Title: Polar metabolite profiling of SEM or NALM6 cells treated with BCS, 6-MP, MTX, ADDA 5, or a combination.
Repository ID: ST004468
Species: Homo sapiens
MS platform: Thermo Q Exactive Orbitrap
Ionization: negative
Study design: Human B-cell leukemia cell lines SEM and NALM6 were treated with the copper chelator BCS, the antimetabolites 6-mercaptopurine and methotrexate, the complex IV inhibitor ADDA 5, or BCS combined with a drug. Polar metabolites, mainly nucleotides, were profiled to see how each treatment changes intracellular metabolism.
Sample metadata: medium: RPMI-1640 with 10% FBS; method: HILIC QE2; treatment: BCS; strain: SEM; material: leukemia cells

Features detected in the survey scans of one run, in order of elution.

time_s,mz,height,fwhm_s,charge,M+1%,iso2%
633,598.104,1.4e5,10,-,-,-
633,304.982,1.4e5,9,-,-,-
633,168.014,1.2e5,31,-,-,-
634,437.019,1.5e6,12,-,-,-
634,438.983,5.3e5,10,1,30,-
634,574.091,3.8e5,14,1,30,-
634,453.994,3.8e5,11,1,16,-
634,596.073,2.8e5,15,-,-,-
634,456.993,2.6e5,11,1,18,29
634,260.041,2.1e5,16,-,-,-
634,118.052,1.9e5,12,-,-,-
634,229.012,1.9e5,14,-,-,-
634,75.026,1.8e5,13,-,-,-
634,165.020,1.7e5,40,-,-,-
634,172.026,1.6e5,19,-,-,-
634,114.021,1.6e5,37,-,-,-
634,174.042,1.5e5,34,-,-,-
635,459.001,2.8e5,13,1,26,-
636,127.005,1.2e6,33,-,-,-
636,190.073,4.4e5,28,-,-,-
636,154.982,4.2e5,19,-,-,-
636,119.000,3.6e5,12,-,-,-
636,126.021,2.7e5,47,-,-,-
636,163.019,2.0e5,10,-,-,-
636,201.053,1.5e5,12,-,-,-
637,124.042,1.3e5,28,-,-,-
639,482.082,2.4e5,15,1,33,-
639,261.109,2.3e5,10,-,-,-
639,232.047,2.1e5,19,-,-,-
639,156.031,1.3e5,38,-,-,-
640,467.045,2.3e5,10,-,-,-
640,152.037,1.2e5,18,-,-,-
642,333.060,1.2e6,12,1,12,-
642,337.089,1.5e5,16,-,-,-
642,185.988,1.5e5,30,-,-,-
642,166.055,1.5e5,35,-,-,-
642,96.009,1.4e5,38,-,-,-
642,151.995,1.2e5,27,-,-,-
643,323.062,7.8e5,17,-,-,-
643,88.988,4.1e5,28,-,-,-
643,521.059,1.5e5,14,-,-,-
643,199.992,1.4e5,31,-,-,-
644,578.961,1.9e6,23,1,28,-
644,259.023,9.3e5,12,-,-,-
644,335.976,4.4e5,22,-,-,-
644,395.063,2.6e5,12,-,-,-
644,307.067,1.8e5,15,-,-,-
644,395.017,1.4e5,7,-,-,-
646,369.032,2.4e5,15,-,-,-
646,335.026,1.7e5,15,-,-,-
646,264.073,1.5e5,19,-,-,-
646,480.983,1.3e5,22,-,-,-
646,426.982,1.2e5,22,-,-,-
647,392.016,1.3e6,22,-,-,-
647,394.032,1.1e6,12,-,-,-
647,376.021,7.6e5,12,-,-,-
647,410.988,1.5e5,13,-,-,-
647,101.025,1.6e6,22,-,-,-
647,333.028,5.4e5,12,-,-,-
647,580.956,3.1e5,20,-,-,-
647,203.001,2.3e5,13,-,-,-
647,247.027,2.1e5,9,-,-,-
647,350.026,2.0e5,11,-,-,-
647,407.083,2.0e5,25,-,-,-
647,321.027,1.9e5,21,-,-,-
647,239.078,1.8e5,10,-,-,-
647,159.031,1.6e5,18,-,-,-
647,213.079,1.5e5,84,-,-,-
647,291.017,1.5e5,12,-,-,-
647,305.033,1.5e5,13,-,-,-
647,131.017,1.4e5,13,-,-,-
647,187.026,1.4e5,31,-,-,-
647,116.008,1.3e5,15,-,-,-
649,382.064,1.2e6,5,-,-,-
649,426.058,8.5e5,3,-,-,-
649,361.023,5.8e5,12,-,-,-
649,364.992,5.8e5,3,-,-,-
649,364.054,5.2e5,3,-,-,-
649,363.069,4.9e5,3,-,-,-
649,365.054,4.3e5,10,1,14,-
649,260.993,3.6e5,4,-,-,-
649,602.989,3.3e5,6,-,-,-
649,292.068,3.0e5,9,1,12,-
649,335.043,2.9e5,3,-,-,-
649,276.988,2.9e5,3,-,-,-
649,375.038,2.5e5,4,-,-,-
649,229.987,2.2e5,4,-,-,-
649,319.079,1.8e5,4,-,-,-
649,362.085,1.7e5,3,-,-,-
649,362.006,8.6e5,10,-,-,-
649,71.014,6.3e5,16,-,-,-
649,125.026,4.8e5,16,-,-,-
649,141.021,3.6e5,27,-,-,-
649,379.966,3.3e5,25,-,-,-
649,198.987,2.4e5,16,-,-,-
649,275.022,1.9e5,9,-,-,-
649,201.039,1.4e5,13,-,-,-
650,349.023,1.4e6,13,-,-,-
650,319.012,1.3e6,9,1,13,4
650,318.016,3.1e5,9,-,-,-
